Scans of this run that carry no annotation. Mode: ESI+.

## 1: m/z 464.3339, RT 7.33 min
mz_values <- c(71.088, 85.104, 89.063, 99.117, 127.152, 131.075, 133.091, 134.094, 144.080, 177.118, 195.134, 239.158, 274.186, 283.186, 289.175, 296.208, 318.218, 331.189, 333.202, 334.202, 375.217, 377.229, 415.198, 419.242, 433.209)
intensity_values <- c(94, 132, 717, 48, 41, 44, 1000, 63, 52, 323, 46, 61, 65, 78, 130, 58, 71, 47, 117, 42, 48, 81, 79, 42, 99)

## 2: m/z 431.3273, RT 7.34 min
mz_values <- c(428.289, 428.791, 429.336)
intensity_values <- c(139, 110, 1000)

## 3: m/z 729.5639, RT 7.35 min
mz_values <- c(85.104, 87.047, 89.063, 99.120, 113.138, 117.096, 127.154, 131.076, 133.091, 177.120, 178.123, 183.218, 221.147, 227.246, 271.276, 315.303, 727.479, 729.562)
intensity_values <- c(82, 71, 440, 49, 46, 74, 73, 43, 1000, 420, 52, 91, 90, 43, 45, 55, 50, 69)

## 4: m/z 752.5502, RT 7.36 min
mz_values <- c(751.547, 752.551)
intensity_values <- c(1000, 371)

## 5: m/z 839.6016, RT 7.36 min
mz_values <- c(133.092, 836.650, 837.589, 839.602)
intensity_values <- c(8, 6, 7, 1000)

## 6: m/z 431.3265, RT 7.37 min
mz_values <- c(89.063, 133.091, 406.271, 428.290, 428.790, 429.336)
intensity_values <- c(50, 70, 47, 230, 207, 1000)

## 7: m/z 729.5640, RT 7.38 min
mz_values <- c(71.088, 85.103, 87.047, 89.063, 99.120, 113.137, 117.095, 127.152, 131.076, 133.091, 134.095, 175.105, 177.120, 178.124, 183.220, 221.148, 227.247, 271.273, 315.302, 726.500, 729.564)
intensity_values <- c(51, 112, 60, 602, 54, 79, 81, 91, 55, 1000, 76, 59, 420, 67, 123, 103, 58, 50, 41, 42, 44)

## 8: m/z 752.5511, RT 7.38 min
mz_values <- c(751.547, 752.551)
intensity_values <- c(1000, 368)

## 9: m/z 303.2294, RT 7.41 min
mz_values <- c(71.015, 89.026, 90.030, 145.091)
intensity_values <- c(275, 1000, 51, 248)

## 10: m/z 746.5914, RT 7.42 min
mz_values <- c(89.063, 113.136, 117.094, 127.153, 133.091, 177.119, 183.218, 221.148, 227.247, 265.176, 271.275, 315.303, 389.186, 445.251, 446.255, 547.356, 729.563, 730.568, 746.592)
intensity_values <- c(240, 54, 54, 52, 574, 300, 145, 89, 48, 47, 58, 58, 59, 1000, 214, 52, 160, 69, 337)

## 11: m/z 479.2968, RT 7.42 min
mz_values <- c(85.104, 89.063, 133.091, 137.005, 147.025, 177.120, 191.018, 193.071, 201.003, 219.015, 220.019, 237.025, 275.080, 283.186, 293.089, 349.154, 465.401, 476.326, 477.339)
intensity_values <- c(65, 159, 265, 525, 44, 161, 167, 67, 135, 1000, 82, 144, 112, 147, 118, 76, 50, 56, 118)

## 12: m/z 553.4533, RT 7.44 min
mz_values <- c(71.088, 85.104, 89.063, 99.120, 113.135, 127.154, 133.091, 134.096, 177.120, 183.219, 221.146, 318.221, 327.213, 340.233, 340.734, 341.239, 371.242)
intensity_values <- c(72, 101, 715, 41, 67, 42, 1000, 62, 416, 108, 46, 74, 42, 736, 301, 64, 85)

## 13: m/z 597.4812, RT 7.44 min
mz_values <- c(71.088, 85.104, 89.063, 97.104, 113.136, 117.096, 127.152, 133.091, 134.096, 177.120, 183.219, 221.148, 271.277, 281.258, 371.244, 384.262, 384.764, 385.264, 415.267)
intensity_values <- c(66, 105, 581, 51, 50, 73, 59, 1000, 61, 398, 151, 76, 52, 51, 51, 404, 167, 46, 69)

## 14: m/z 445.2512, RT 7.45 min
mz_values <- c(179.076, 315.110, 389.187, 443.353, 445.251)
intensity_values <- c(40, 51, 71, 1000, 147)

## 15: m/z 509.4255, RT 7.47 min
mz_values <- c(71.089, 85.104, 89.063, 90.067, 113.138, 127.153, 133.091, 134.097, 177.119, 183.218, 274.191, 283.187, 296.206, 296.706, 297.210, 327.214, 441.172, 507.320)
intensity_values <- c(91, 119, 801, 50, 70, 61, 1000, 89, 336, 79, 74, 84, 674, 226, 62, 67, 45, 81)

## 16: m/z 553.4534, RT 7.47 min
mz_values <- c(71.087, 85.104, 89.063, 113.139, 117.094, 133.091, 134.095, 177.120, 183.219, 221.148, 318.220, 327.215, 340.233, 340.736, 341.239, 371.243)
intensity_values <- c(63, 135, 614, 43, 45, 1000, 85, 432, 123, 72, 59, 54, 429, 176, 52, 106)

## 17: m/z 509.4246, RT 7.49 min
mz_values <- c(71.087, 85.104, 87.047, 89.063, 90.066, 99.121, 107.074, 117.095, 127.153, 133.091, 134.093, 177.121, 183.217, 221.146, 274.191, 283.189, 296.205, 296.706, 327.214, 507.332)
intensity_values <- c(93, 223, 66, 726, 49, 66, 42, 86, 42, 1000, 80, 331, 104, 50, 72, 73, 577, 81, 124, 78)

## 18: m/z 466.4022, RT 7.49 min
mz_values <- c(71.088, 85.104, 87.048, 89.062, 90.066, 133.091, 134.093, 153.002, 161.070, 162.986, 177.120, 180.998, 195.132, 199.008, 237.063, 239.158, 252.177, 283.187, 321.135, 399.336)
intensity_values <- c(162, 261, 41, 677, 78, 1000, 77, 91, 90, 123, 402, 559, 61, 99, 102, 59, 258, 191, 53, 44)

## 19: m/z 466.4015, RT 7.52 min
mz_values <- c(71.089, 85.106, 89.063, 90.064, 97.104, 117.095, 133.091, 134.096, 153.000, 162.988, 177.119, 180.997, 195.131, 199.010, 239.158, 252.178, 283.184, 284.189, 318.220, 399.349)
intensity_values <- c(107, 144, 554, 48, 42, 58, 1000, 47, 106, 53, 347, 509, 59, 135, 114, 210, 247, 41, 109, 45)

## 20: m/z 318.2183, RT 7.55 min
mz_values <- c(89.027, 105.037, 106.039, 139.058, 145.023, 149.065, 150.069, 161.072, 163.035, 181.048, 183.083, 189.051, 196.097, 205.098, 207.031, 207.063, 225.076, 227.114, 233.080, 251.090, 252.177, 274.194, 274.693, 275.207, 277.109, 296.202, 301.220, 318.219)
intensity_values <- c(35, 78, 37, 38, 65, 213, 192, 194, 155, 102, 115, 102, 36, 70, 39, 241, 46, 158, 264, 286, 38, 47, 32, 36, 276, 91, 40, 1000)

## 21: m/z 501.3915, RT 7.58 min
mz_values <- c(433.213, 443.351, 444.350, 459.314, 499.379, 501.393)
intensity_values <- c(5, 24, 9, 8, 22, 1000)

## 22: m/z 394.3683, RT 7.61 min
mz_values <- c(85.104, 89.063, 133.091, 148.040, 149.039, 151.103, 159.121, 177.117, 195.130, 207.021, 230.162, 251.089, 301.215, 377.340)
intensity_values <- c(193, 654, 646, 87, 80, 195, 97, 232, 1000, 86, 148, 89, 81, 101)

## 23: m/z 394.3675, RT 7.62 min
mz_values <- c(85.103, 89.062, 107.076, 109.101, 133.091, 151.103, 177.122, 183.220, 195.129, 207.022, 377.333)
intensity_values <- c(145, 1000, 141, 87, 821, 213, 178, 91, 674, 85, 222)

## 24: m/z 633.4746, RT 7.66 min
mz_values <- c(575.439, 630.260, 631.266, 631.413, 631.456, 633.475)
intensity_values <- c(6, 24, 9, 8, 13, 1000)

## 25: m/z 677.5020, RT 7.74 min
mz_values <- c(337.115, 338.119, 365.148, 366.153, 675.493, 677.502)
intensity_values <- c(63, 10, 131, 26, 9, 1000)

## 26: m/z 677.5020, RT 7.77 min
mz_values <- c(337.115, 338.120, 365.148, 366.153, 675.416, 675.481, 677.502)
intensity_values <- c(63, 12, 126, 26, 6, 13, 1000)

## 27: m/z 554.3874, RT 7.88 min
mz_values <- c(89.066, 103.043, 117.094, 133.093, 177.118, 281.177, 327.211, 505.349, 551.383, 551.881, 552.379, 554.388)
intensity_values <- c(11, 14, 14, 19, 18, 14, 24, 11, 43, 11, 16, 1000)

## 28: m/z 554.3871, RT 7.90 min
mz_values <- c(117.095, 133.087, 337.112, 551.362, 551.396, 551.665, 551.872, 554.387)
intensity_values <- c(11, 13, 12, 41, 35, 13, 24, 1000)

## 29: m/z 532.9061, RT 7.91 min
mz_values <- c(87.046, 117.093, 157.126, 530.391, 531.404)
intensity_values <- c(46, 62, 48, 88, 1000)

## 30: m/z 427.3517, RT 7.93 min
mz_values <- c(149.062, 151.079, 159.123, 179.076, 197.088, 207.072, 225.082, 273.229, 381.331, 393.361, 427.349)
intensity_values <- c(30, 62, 26, 86, 37, 34, 74, 39, 117, 33, 1000)

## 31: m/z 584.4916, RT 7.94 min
mz_values <- c(89.059, 117.095, 133.090, 177.118, 227.138, 371.232, 484.374, 567.460, 582.462, 582.887)
intensity_values <- c(541, 296, 1000, 944, 296, 319, 185, 206, 185, 182)

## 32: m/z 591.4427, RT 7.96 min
mz_values <- c(411.375, 412.378, 413.384, 589.446, 591.451)
intensity_values <- c(1000, 360, 52, 709, 48)

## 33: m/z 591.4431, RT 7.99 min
mz_values <- c(411.375, 412.380, 589.445, 591.451)
intensity_values <- c(893, 295, 1000, 81)

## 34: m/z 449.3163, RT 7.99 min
mz_values <- c(447.299, 449.318)
intensity_values <- c(114, 1000)

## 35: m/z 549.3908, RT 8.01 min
mz_values <- c(337.115, 421.230, 545.414, 546.424, 547.307, 547.379, 547.422, 549.392)
intensity_values <- c(62, 12, 27, 280, 15, 65, 93, 1000)

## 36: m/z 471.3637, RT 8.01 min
mz_values <- c(113.026, 114.031, 151.115, 169.086, 185.021, 191.186, 203.025, 231.023, 262.115, 315.163, 369.323, 411.335, 412.341, 413.333, 419.345, 437.359, 453.346, 469.355)
intensity_values <- c(1000, 246, 249, 221, 470, 229, 356, 279, 218, 301, 398, 760, 340, 296, 238, 359, 334, 561)

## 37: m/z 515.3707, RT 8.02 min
mz_values <- c(477.346, 513.341, 513.387, 515.374)
intensity_values <- c(119, 37, 34, 1000)

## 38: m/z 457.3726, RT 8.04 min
mz_values <- c(95.090, 119.088, 121.104, 149.064, 149.132, 159.121, 163.153, 175.154, 189.172, 259.213, 403.356, 421.359, 422.363, 423.362, 437.355, 439.372, 440.376, 455.365)
intensity_values <- c(44, 43, 54, 67, 48, 61, 44, 42, 67, 52, 67, 658, 219, 44, 140, 210, 68, 1000)

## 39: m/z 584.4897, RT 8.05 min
mz_values <- c(85.105, 89.065, 133.092, 177.116, 371.232, 395.216, 567.475, 582.390, 582.425)
intensity_values <- c(202, 418, 1000, 450, 181, 181, 174, 275, 291)

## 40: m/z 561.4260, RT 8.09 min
mz_values <- c(59.051, 87.049, 99.084, 108.089, 115.080, 117.094, 157.125, 175.138, 233.182, 261.119, 261.160, 325.209, 558.352, 559.315, 559.399, 561.420)
intensity_values <- c(57, 47, 67, 108, 62, 208, 84, 169, 71, 82, 50, 119, 50, 104, 1000, 131)

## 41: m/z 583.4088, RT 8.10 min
mz_values <- c(117.095, 133.089, 175.140, 177.115, 267.166, 447.312, 483.384, 505.347, 580.379, 580.401, 580.696, 580.905, 581.312, 581.398, 583.409)
intensity_values <- c(9, 21, 7, 10, 9, 7, 13, 10, 17, 22, 8, 11, 15, 19, 1000)

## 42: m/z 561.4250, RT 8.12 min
mz_values <- c(87.046, 99.083, 108.090, 115.079, 117.092, 137.107, 157.129, 165.092, 175.139, 261.117, 325.205, 337.115, 558.371, 559.400)
intensity_values <- c(67, 102, 98, 91, 260, 55, 76, 54, 181, 49, 83, 49, 109, 1000)

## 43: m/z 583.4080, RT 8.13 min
mz_values <- c(133.089, 317.186, 483.383, 580.394, 580.898, 581.313, 581.408, 583.408)
intensity_values <- c(7, 8, 10, 24, 10, 16, 24, 1000)

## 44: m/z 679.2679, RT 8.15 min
mz_values <- c(337.114, 338.118, 365.146, 366.149, 367.156, 677.496)
intensity_values <- c(532, 135, 1000, 283, 42, 373)

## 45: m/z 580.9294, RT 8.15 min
mz_values <- c(117.093, 133.092, 233.184, 263.000, 337.116, 371.243, 447.305, 483.384, 563.398, 577.392, 578.380, 578.427, 579.380)
intensity_values <- c(1000, 899, 816, 970, 562, 550, 456, 740, 592, 722, 574, 491, 870)

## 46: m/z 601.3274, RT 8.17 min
mz_values <- c(159.025, 177.034, 179.073, 180.079, 215.049, 259.042, 260.043, 261.118, 315.107, 316.108, 365.145, 397.114, 427.199, 443.195, 445.211, 471.189, 472.188, 489.198, 499.256, 500.260, 501.271, 502.279, 527.254, 528.253, 545.262, 546.265, 599.432, 601.327)
intensity_values <- c(15, 15, 87, 15, 13, 116, 13, 12, 294, 42, 54, 12, 16, 39, 22, 92, 22, 18, 85, 26, 49, 12, 116, 36, 146, 38, 25, 1000)

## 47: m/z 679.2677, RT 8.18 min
mz_values <- c(337.116, 338.122, 365.146, 366.152, 677.430, 677.499)
intensity_values <- c(446, 65, 1000, 154, 47, 112)

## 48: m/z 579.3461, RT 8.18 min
mz_values <- c(153.000, 162.983, 180.995, 199.006, 216.997, 219.011, 235.007, 237.059, 244.991, 263.003, 264.006, 281.014, 319.067, 375.131, 393.145, 449.208)
intensity_values <- c(62, 75, 457, 107, 70, 84, 347, 92, 213, 1000, 108, 56, 138, 65, 52, 69)

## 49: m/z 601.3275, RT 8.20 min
mz_values <- c(177.035, 179.073, 259.042, 315.106, 316.109, 397.115, 443.193, 445.211, 471.189, 472.191, 499.257, 500.260, 501.273, 527.253, 528.256, 545.263, 546.268, 601.327)
intensity_values <- c(25, 130, 146, 390, 47, 16, 40, 18, 109, 25, 114, 30, 51, 147, 46, 163, 47, 1000)

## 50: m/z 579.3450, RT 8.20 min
mz_values <- c(152.999, 162.984, 180.995, 199.005, 216.996, 219.013, 235.007, 237.058, 244.992, 263.003, 264.007, 291.071, 319.067, 375.132, 393.142, 449.207)
intensity_values <- c(64, 67, 463, 74, 63, 76, 364, 81, 206, 1000, 99, 45, 147, 62, 53, 78)

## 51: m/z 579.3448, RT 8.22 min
mz_values <- c(152.999, 162.984, 180.995, 199.006, 216.997, 219.012, 235.007, 237.059, 244.992, 263.003, 264.006, 281.013, 291.072, 319.068, 375.131, 393.142, 449.206)
intensity_values <- c(83, 73, 481, 103, 73, 88, 387, 78, 190, 1000, 87, 43, 43, 148, 52, 53, 69)

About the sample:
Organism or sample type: Homo sapiens
Mass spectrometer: maXis
Preparation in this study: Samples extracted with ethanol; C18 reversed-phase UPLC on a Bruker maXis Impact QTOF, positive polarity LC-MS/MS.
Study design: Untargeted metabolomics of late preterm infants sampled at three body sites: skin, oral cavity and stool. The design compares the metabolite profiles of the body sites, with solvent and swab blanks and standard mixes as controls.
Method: C18 RP-UPLC maXis Impact positive mode
Clinical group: healthy late preterm infant
Material: skin swab
